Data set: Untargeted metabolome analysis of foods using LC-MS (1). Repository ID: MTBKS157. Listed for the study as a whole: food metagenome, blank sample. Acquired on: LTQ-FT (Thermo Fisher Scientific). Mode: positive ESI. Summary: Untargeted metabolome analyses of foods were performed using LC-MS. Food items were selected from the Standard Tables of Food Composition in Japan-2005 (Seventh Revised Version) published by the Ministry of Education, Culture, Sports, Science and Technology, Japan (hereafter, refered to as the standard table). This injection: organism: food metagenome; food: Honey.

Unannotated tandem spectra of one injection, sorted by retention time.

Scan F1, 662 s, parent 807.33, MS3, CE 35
747.2478 100
687.1591 31
520.0568 12

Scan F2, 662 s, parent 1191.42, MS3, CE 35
1131.4094 100
1011.4385 29
1029.3264 17
1071.4138 7
849.3832 7
1132.3440 5
1173.5258 4
867.2747 3
705.3251 2
687.2466 1
1101.0443 1
969.2821 1
807.2939 1

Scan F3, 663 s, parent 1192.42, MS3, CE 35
1132.2930 100
1012.2498 17
1030.5212 14
1029.7144 9
849.3760 9
850.3505 9
1174.3970 8
1072.4464 7
1011.2992 4
1012.8613 3
688.3279 2
868.3616 1
867.2449 1

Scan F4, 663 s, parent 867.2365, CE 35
705.2579 100
807.2347 67
687.3227 40
525.1894 15
543.2822 14
777.2960 8
849.3691 8
747.3462 4
848.0925 2
808.4402 2
704.3911 2
542.0436 2
850.5771 2
495.2433 1
545.3911 1
742.5479 1
381.1175 1

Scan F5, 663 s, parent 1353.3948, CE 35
1191.3708 100
1173.4834 4
1293.5183 2
1029.3385 1
1011.4080 1

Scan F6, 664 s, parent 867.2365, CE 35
705.2542 100
807.3195 73
706.3705 39
687.3572 37
808.2676 23
543.3482 21
849.4047 20
777.2772 15
525.2539 15
778.4545 8
688.3041 4
747.1551 4
363.2794 3
526.1677 3
748.4927 2
615.2249 2
528.1976 2
544.1573 2

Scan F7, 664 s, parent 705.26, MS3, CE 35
525.1807 100
543.2766 97
216.2248 33
363.2059 26
509.4860 15

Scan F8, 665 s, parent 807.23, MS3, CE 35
747.4698 100
444.9844 72
537.6484 67
328.6743 52
687.6873 36
525.2776 34
483.3094 31
686.9977 27
457.4009 21

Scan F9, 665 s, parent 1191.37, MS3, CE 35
1131.3480 100
1011.3300 17
1029.4128 17
1071.4204 10
849.2638 9
867.3622 5
1173.3081 3
969.3535 2
705.2119 1

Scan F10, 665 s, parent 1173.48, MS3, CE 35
1011.6547 100
849.5446 46
1011.0376 42
1101.4238 15
831.4851 15

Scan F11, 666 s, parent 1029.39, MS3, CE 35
969.3409 100
849.3801 18
867.4052 15
687.2947 7
1011.3973 7
970.4211 6
909.2926 6
705.3867 2
939.4437 1

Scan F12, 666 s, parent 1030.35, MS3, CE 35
970.3713 100
969.4353 64
868.3743 17
849.3103 12
867.3057 11
688.3265 8
850.4434 8
687.4009 7
910.4711 7
705.4102 3
706.1810 2
525.1581 1
940.8506 1
939.2324 1
874.3102 1
1012.7432 1

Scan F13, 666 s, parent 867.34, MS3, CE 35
807.4038 100
808.1155 74
705.5909 60
777.5049 50
704.7887 48
687.5666 43
543.1143 18
849.3736 18

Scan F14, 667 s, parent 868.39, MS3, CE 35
808.2387 100
706.0418 54
262.7053 44
850.5338 14
588.4506 10
688.2712 7

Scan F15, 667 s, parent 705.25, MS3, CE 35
543.4604 100

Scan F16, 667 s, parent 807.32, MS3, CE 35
747.2039 100
686.9720 34
656.2142 27

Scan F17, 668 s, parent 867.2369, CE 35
705.2508 100
807.4143 33
543.2996 26
687.3267 24
525.2202 16
849.4077 9
777.0594 9
615.3570 2
830.5640 2
806.7590 2
645.5845 2
526.8265 1
688.6091 1
705.9450 1

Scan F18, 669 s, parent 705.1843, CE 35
543.2060 100
525.2471 8
381.2208 4
645.2532 4
687.3007 3
362.9798 2

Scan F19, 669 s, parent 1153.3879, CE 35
855.5076 100
823.0397 91
991.5065 61

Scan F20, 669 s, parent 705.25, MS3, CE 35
543.2637 100
525.4056 27
645.2751 12
481.2337 7
687.2564 7
615.0073 6
381.1848 4
483.3075 3

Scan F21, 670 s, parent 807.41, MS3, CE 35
747.1472 100
687.2839 48
645.0639 24

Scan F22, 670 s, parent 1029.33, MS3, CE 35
969.3457 100
867.2119 22
849.3911 18
687.1266 5
1011.3834 5
909.2676 4
705.2310 2

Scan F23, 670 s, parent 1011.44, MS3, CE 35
849.4218 100
691.6313 32

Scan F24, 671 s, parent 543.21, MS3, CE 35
381.2543 100
481.2196 44
304.2681 31
423.4067 27
453.0176 25
363.3874 24
467.0374 21

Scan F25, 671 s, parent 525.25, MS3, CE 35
453.3396 100
363.5227 92
507.3676 28

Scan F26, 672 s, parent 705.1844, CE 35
543.2117 100
525.3245 6
381.1153 4
363.0526 3
645.3987 3
687.3432 3
509.3694 1
365.0923 1

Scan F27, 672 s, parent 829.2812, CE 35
757.4479 100
811.1303 61
468.2768 46
648.4019 44
768.1994 42
325.0099 33
810.0952 22

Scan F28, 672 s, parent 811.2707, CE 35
793.1629 100
654.9644 43
477.8252 37
631.5937 33
325.1269 23
649.0782 20
472.9058 19
646.3931 19
613.4050 18
451.3421 18
334.2200 17
630.3526 14
679.3594 14
775.5987 12
533.7125 11
774.5688 10
757.2759 9
726.6128 9

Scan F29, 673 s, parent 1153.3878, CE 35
723.0532 100
760.1641 26

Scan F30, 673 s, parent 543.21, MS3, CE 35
381.3177 100
453.2707 34
483.1425 19
423.1683 15
365.3145 14
347.4111 13
513.0980 11
279.2979 11
363.1675 7
380.5977 5

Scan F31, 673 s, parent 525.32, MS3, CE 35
363.3115 100

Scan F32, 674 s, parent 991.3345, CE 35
715.1442 100
863.3196 34
648.9662 29
936.2264 24
379.7741 12
384.8901 7

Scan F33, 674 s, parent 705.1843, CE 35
543.2586 100
525.3559 12
381.1244 9
645.3550 5
363.2130 5
687.2639 3
615.3359 2
686.5762 2
483.2665 1
509.3904 1

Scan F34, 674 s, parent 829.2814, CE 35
810.4755 100
745.3611 53
576.1772 33
811.3069 32
708.4175 24
503.8565 20
792.6950 19
793.4869 18
775.4626 17
631.0096 16
325.2102 16
486.8480 15
552.0574 15
774.2334 13
739.2354 13
747.2608 13
612.7063 12
624.5834 12

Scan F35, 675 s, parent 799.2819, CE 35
324.9449 100
486.9092 65
636.9758 14
288.7706 12
648.8812 12
485.9059 9
504.6798 7
781.1655 5
450.8793 5
271.0971 5
342.8853 3
613.1193 3
667.0961 2
619.1605 2
468.8779 2
384.8602 2
666.4116 2
457.0363 2

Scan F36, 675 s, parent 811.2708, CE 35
648.7663 100
486.4185 96
677.5842 69
288.9032 68
611.4909 45
469.1982 41
682.3082 31
450.8981 30
792.3209 22

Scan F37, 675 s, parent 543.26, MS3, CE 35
381.2043 100
363.2267 23
483.4902 9
453.4135 4
525.1147 3

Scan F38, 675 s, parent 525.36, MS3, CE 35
363.1633 100
494.7437 15

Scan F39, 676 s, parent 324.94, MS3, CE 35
162.8634 100
144.9344 63
270.9539 51
288.8170 32
288.1466 12
235.0585 12
127.1157 11
240.7513 8

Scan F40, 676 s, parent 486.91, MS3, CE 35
325.0166 100

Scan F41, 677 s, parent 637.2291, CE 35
324.9963 100
619.0813 46
486.9674 30
457.0367 26
474.8909 17
486.1821 10
270.9664 9
342.9215 8
278.1147 8
504.9405 7
294.8185 7
439.2735 5
415.1514 4
241.0436 3
428.9316 3
468.8831 3
252.9716 1
279.2329 1

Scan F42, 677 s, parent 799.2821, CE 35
324.9564 100
486.8990 61
637.1096 18
486.2289 15
648.7166 10
288.9235 10
270.9462 9
781.1082 8
504.9283 4
343.0103 4
450.7558 3
666.9868 3
504.2253 2
619.0041 2
666.2581 2
306.9730 2
468.8170 2
278.1992 2

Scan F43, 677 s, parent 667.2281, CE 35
648.7491 100
486.9742 99
324.9240 64
486.3028 27
631.0580 22
342.7844 20
635.4503 16
414.8356 16
606.1107 12
423.8411 11
623.4890 8
630.2021 7
625.0803 7
649.6155 6
504.2986 6
427.3121 5
610.0942 5
544.2953 5

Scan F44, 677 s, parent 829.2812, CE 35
811.3761 100
595.3633 87
504.9478 76
324.8815 74
792.7615 60
810.3455 53
708.2861 53
667.5029 43
757.2038 41
632.0533 34
610.0168 30
615.8900 29
679.4140 27
692.2742 10

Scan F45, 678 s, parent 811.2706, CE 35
324.8921 100
487.0959 85
799.3126 33
757.7163 25
639.2866 18
491.2176 18
793.4318 9
792.5107 8

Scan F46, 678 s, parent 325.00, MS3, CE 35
162.8455 100
270.9395 50
288.9710 20

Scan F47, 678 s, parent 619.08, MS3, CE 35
601.3033 100
397.3552 59
583.1009 31
346.9935 27
600.3687 16

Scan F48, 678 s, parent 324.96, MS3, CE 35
270.9402 100
144.8772 93
162.9895 87
258.7786 30
288.9644 26
288.1099 20
279.3355 11
306.8765 10
145.4966 6
180.6987 5
253.2206 3

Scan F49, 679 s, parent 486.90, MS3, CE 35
324.9124 100
356.1679 28

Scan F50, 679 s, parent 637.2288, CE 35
324.9383 100
486.8744 22
457.0058 19
619.3193 16
486.2289 12
288.9870 11
618.6440 8
343.1333 8
474.7800 6
484.8141 5
270.9614 4
294.9866 3
440.2523 3
275.8860 2
505.1409 1
252.9814 1
384.3753 1

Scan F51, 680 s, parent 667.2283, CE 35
648.9710 100
325.0326 25
469.4707 12
648.1293 10
324.2501 9
630.4880 8
613.4514 5
504.8265 5
657.7042 4
432.4689 4
307.2775 4
576.4196 4
438.3271 4
631.2733 3
582.5150 3
561.9614 3
247.1423 3
278.2523 3

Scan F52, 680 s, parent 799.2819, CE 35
325.0079 100
486.7786 51
637.1782 22
648.7979 13
781.2549 8
289.0456 7
505.2053 5
666.9721 5
270.8958 5
486.0065 5
504.5471 4
619.2678 3
450.9446 3
468.4803 2
306.9584 2
277.8168 2
576.8765 2
294.6822 2

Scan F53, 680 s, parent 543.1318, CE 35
381.2339 100
363.1747 54
483.2414 12
347.0672 8
524.3171 8
453.2994 6
511.4980 5
266.1190 4
525.1937 4
459.4733 2
253.9096 2
311.2820 1
305.1871 1

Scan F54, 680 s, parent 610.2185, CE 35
324.9776 100
486.8719 16
288.7385 9
592.0514 8
271.0589 6
484.7618 6
486.1714 6
504.8011 4
448.1828 4
341.1071 4
342.7719 3
430.1429 2
429.2543 2
178.9999 1
433.0536 1
173.0144 1
565.4061 1

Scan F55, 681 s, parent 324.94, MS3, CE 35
162.9760 100
271.0173 69
144.7971 54

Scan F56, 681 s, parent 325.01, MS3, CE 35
162.9033 100
144.9514 73
223.0010 23

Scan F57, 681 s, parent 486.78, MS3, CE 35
486.0325 100

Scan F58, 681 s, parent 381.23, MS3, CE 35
363.2733 100
219.0071 32

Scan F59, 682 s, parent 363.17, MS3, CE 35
346.0657 100

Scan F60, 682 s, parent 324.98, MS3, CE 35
144.9743 100
288.8830 85
97.1326 53
264.8052 49
271.0616 25
163.0357 23

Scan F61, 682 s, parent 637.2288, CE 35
324.9885 100
486.7801 47
619.1618 39
288.9674 13
456.8854 11
241.1169 10
504.5604 10
278.1566 7
342.7117 6
271.1085 6
413.9667 5
414.8339 5
253.0214 4
474.8132 4
601.2209 4
294.7538 3
223.0577 3
311.3600 3

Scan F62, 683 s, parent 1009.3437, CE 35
591.0377 100
708.7944 34
622.8505 15

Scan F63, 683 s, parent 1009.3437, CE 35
867.6764 100

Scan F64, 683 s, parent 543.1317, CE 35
381.2075 100
363.2314 44
524.3299 12
525.4399 9
510.9695 7
453.0160 7
219.1047 7
483.1396 6
335.1036 4
526.2218 3
202.1072 2
379.0758 2
321.0555 2
345.1235 2
445.1078 2
296.1123 2
484.1187 1
291.0296 1

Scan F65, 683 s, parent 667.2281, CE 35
648.9438 100
325.2008 54
370.8095 29
547.6512 26

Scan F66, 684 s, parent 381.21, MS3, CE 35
287.9724 100
291.3602 69

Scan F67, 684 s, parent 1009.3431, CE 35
661.3837 100
371.7285 81

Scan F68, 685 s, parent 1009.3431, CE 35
687.3597 100
981.2610 53
929.5629 44
867.3693 31

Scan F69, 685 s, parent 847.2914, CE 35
594.7554 100
666.4277 73
505.4198 51
667.7300 47
829.2222 46
414.4521 38
649.2623 31
840.6026 13

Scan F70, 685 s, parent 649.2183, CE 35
487.0078 100
324.8881 91
486.3087 22
449.9984 7
289.0992 6
253.0374 6
271.0905 5
630.4824 5
415.1097 4
537.6523 4
468.9974 4
559.4904 3
605.1801 3
413.8856 2
613.4907 2
631.6353 1

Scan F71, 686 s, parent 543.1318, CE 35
381.1294 100
363.1412 38
525.2457 11
524.3180 9
453.2709 5
321.1685 5
423.3788 4
289.1793 4
483.1971 3
307.9928 3
331.0051 1
381.8453 1

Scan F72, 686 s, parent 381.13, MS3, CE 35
188.0595 100
345.5122 26

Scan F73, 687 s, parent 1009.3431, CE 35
543.4360 100

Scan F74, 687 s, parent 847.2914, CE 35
684.4116 100
743.4690 56
504.4157 55
828.3611 45
666.5519 35
505.6519 28
527.5946 24
367.3545 15
810.7068 13
522.5056 12
